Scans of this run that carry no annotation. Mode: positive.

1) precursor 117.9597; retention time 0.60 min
58.0648 999
59.0727 646
59.9300 51
76.9326 117
94.9432 65

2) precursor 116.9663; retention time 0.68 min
57.9346 224
58.9324 132
72.0804 115
75.9350 999
93.9456 674
111.9562 100
116.9655 43

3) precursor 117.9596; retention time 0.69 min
57.9346 131
58.0649 920
58.9324 203
58.9423 51
58.9975 377
59.0727 592
59.9300 456
75.9350 48
75.9450 86
76.9326 999
77.0080 224
82.0134 236
93.9456 37
94.9432 495
98.9610 41
100.0240 332

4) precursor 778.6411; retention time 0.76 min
122.9241 999
190.9116 74
206.8858 643
274.8736 97
290.8478 127

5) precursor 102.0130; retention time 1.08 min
56.9645 999
60.9573 38
78.9966 47
79.0174 34
97.0072 39

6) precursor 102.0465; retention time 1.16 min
56.9645 999
60.9574 35
78.9966 40
79.0175 38
97.0072 33
102.0460 71

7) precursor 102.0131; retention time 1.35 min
56.9645 999
60.9574 34
78.9966 42
79.0175 35

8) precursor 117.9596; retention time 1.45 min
58.0649 999
59.0727 661
59.9300 47
76.9326 107
94.9432 52

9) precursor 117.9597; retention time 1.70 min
58.0649 999
59.0727 647
59.9300 45
76.9326 99
94.9432 54

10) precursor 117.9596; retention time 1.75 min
58.0650 999
59.0728 677
59.9301 46
76.9327 104
94.9433 49

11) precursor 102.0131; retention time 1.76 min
56.9646 999
60.9574 38
78.9968 46
79.0176 33
97.0074 36

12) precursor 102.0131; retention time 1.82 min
56.9646 999
60.9575 34
78.9967 47
79.0175 34
97.0073 34

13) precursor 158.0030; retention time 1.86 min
53.9389 82
58.0650 31
60.9862 96
70.9415 96
74.9373 65
75.9351 113
78.9967 999
88.9521 40
92.9478 46
93.9456 57
97.0073 784
106.9916 277
116.9658 52
125.0023 83

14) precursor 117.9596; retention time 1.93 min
58.0649 999
59.0727 662
59.9300 40
76.9327 99
94.9432 52

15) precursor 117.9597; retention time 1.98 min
58.0649 999
59.0727 664
59.9300 37
76.9326 92
94.9432 58

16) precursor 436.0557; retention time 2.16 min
84.9594 167
98.9752 106
102.9702 55
116.9855 109
128.9855 63
134.9964 31
143.0017 33
147.0437 525
149.0230 182
158.9962 116
160.9755 31
168.9810 36
170.9591 37
186.9913 34
203.0015 124
205.0182 34
217.0185 43
220.9898 46
221.0123 539
230.9817 58
235.0282 189
239.0229 999
248.9935 58
253.0389 125
257.0337 187
263.0231 233
279.0180 72
281.0337 209

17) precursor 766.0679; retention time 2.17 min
91.0541 34
119.0490 74
147.0440 999
157.9660 54
191.9872 44
218.9753 38
219.9816 44
245.9976 137
259.9771 178
260.9842 45
272.9845 107
275.9718 103
277.9876 90
285.9930 257

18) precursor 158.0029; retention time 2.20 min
53.9392 56
57.0700 31
58.0653 47
60.9867 84
70.9420 67
72.9373 55
74.9377 92
75.9356 107
78.9972 999
88.9525 36
90.9479 41
92.9483 44
93.9462 87
97.0079 707
106.9923 234
116.9670 38
125.0028 54

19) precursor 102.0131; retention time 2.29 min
56.9645 999
79.0174 33

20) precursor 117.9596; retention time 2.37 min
58.0649 999
59.0727 648
59.9300 42
76.9327 90
94.9433 46

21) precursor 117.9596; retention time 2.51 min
58.0652 999
59.0731 674
59.9304 41
76.9331 81
94.9438 40

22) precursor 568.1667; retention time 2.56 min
148.9142 37
167.0709 211
235.0769 127
253.0867 56
263.0720 193
280.0982 51
281.0829 295
291.0689 69
295.0981 81
307.0841 58
308.0973 65
309.0778 180
313.1091 245
323.0932 653
325.0956 84
326.0799 107
329.0995 45
330.1364 61
340.1199 370
341.1036 999
341.1455 47
358.1308 88

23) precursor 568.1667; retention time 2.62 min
164.0700 33
167.0702 229
175.0390 39
235.0760 173
253.0004 40
253.0860 70
262.0613 34
263.0699 261
280.0981 108
281.0810 270
282.0858 32
291.0651 74
295.0966 114
298.0843 47
307.0841 66
308.0623 54
308.0977 64
309.0762 249
313.1069 333
323.0913 787
323.1354 38
325.0948 106
326.0424 47
326.0796 121
330.1333 79
340.1177 364
341.1018 999
358.1273 134

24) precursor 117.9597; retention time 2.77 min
58.0649 999
59.0727 652
59.9300 35
76.9326 84
94.9431 38

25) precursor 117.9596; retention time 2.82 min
58.0649 999
59.0727 657
59.9299 33
76.9326 73
94.9432 34

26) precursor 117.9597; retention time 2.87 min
58.0652 999
59.0731 675
59.9304 31
76.9331 69
94.9438 32

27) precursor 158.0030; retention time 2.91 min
53.9388 64
55.0540 44
58.0648 35
60.9862 101
70.9415 63
72.0805 59
74.9371 136
75.9350 130
78.9966 999
92.9478 55
93.9456 95
97.0072 778
106.9915 269
116.9655 45
125.0020 78
143.0727 39

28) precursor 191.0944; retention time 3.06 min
55.9342 64
56.9646 32
72.9366 33
80.9447 214
98.9553 454
105.9624 44
116.9658 999
139.9819 374

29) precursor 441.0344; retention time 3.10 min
98.9748 176
116.9856 140
128.9859 90
147.0437 516
158.9960 247
162.0692 52
203.0023 79
221.0121 501
235.0277 149
239.0225 999
253.0375 151
255.0448 51
257.0335 219
263.0225 150
281.0344 173
302.1915 52
322.3032 58

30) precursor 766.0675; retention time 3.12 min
91.0538 42
119.0489 84
147.0438 999
157.9659 49
191.9871 45
218.9741 63
219.9817 60
245.9974 37
259.9767 163
260.9849 53
272.9849 137
275.9715 108
277.9884 41
285.9930 121

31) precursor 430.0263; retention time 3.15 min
107.0487 999
148.0754 254
164.0703 136
187.0058 80
221.0315 42
228.0325 64
244.0276 421

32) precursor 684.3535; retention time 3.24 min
85.0284 60
98.0606 150
130.1232 61
148.1339 165
209.0940 44
213.1618 75
231.1716 82
326.2263 38
326.7789 35
338.2092 999
356.2203 124

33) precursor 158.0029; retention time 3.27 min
53.9388 36
58.0649 40
60.9862 84
67.0538 44
70.9415 49
74.9372 100
75.9350 129
78.9966 999
92.9475 44
93.9455 99
95.0850 72
97.0072 754
106.9915 229
125.0022 67
143.0727 32

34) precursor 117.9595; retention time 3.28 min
58.0648 999
59.0727 680
76.9326 56

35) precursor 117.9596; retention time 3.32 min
58.0649 999
59.0727 677
76.9326 59

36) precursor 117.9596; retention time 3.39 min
58.0648 999
59.0726 657
76.9325 43

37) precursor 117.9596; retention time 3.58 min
58.0653 999
59.0731 647
76.9331 49

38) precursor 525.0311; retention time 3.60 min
324.0901 113
340.0843 38
342.1004 188
404.0472 999
405.0280 33
422.0580 685
440.0672 81

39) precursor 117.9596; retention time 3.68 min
58.0649 999
59.0727 659
76.9326 48

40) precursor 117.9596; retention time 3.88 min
58.0649 999
59.0727 673
76.9327 47

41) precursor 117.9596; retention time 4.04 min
58.0649 999
59.0727 673
76.9326 62

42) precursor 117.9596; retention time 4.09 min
58.0648 999
59.0726 680
76.9326 51

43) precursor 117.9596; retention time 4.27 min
58.0649 999
59.0727 689
76.9327 56
94.9432 33

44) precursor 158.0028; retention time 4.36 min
53.9388 48
58.0650 38
60.9862 83
74.9371 172
75.9350 121
78.9966 999
92.9478 78
93.9456 105
95.0854 35
97.0072 751
106.9915 258
125.0022 67
143.0728 31

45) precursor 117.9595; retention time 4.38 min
58.0648 999
59.0726 682
76.9326 48

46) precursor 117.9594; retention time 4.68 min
58.0649 999
59.0727 655
76.9327 61

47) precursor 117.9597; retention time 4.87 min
58.0649 999
59.0727 671
76.9327 54

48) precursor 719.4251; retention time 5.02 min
137.0616 137
151.0775 74
163.0776 133
165.0934 135
177.0939 34
269.1212 47
283.1371 49
286.1249 44
301.0887 32
301.1484 999
360.2222 456

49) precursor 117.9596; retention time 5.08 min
58.0649 999
59.0727 664
76.9327 50

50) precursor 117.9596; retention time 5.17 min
58.0649 999
59.0727 650
76.9326 52

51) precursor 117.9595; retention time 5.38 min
58.0649 999
59.0727 657
76.9326 44

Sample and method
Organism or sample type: Piper fimbriulatum
Sample: method: Orbitrap ID-X, LC-MS/MS
Dataset: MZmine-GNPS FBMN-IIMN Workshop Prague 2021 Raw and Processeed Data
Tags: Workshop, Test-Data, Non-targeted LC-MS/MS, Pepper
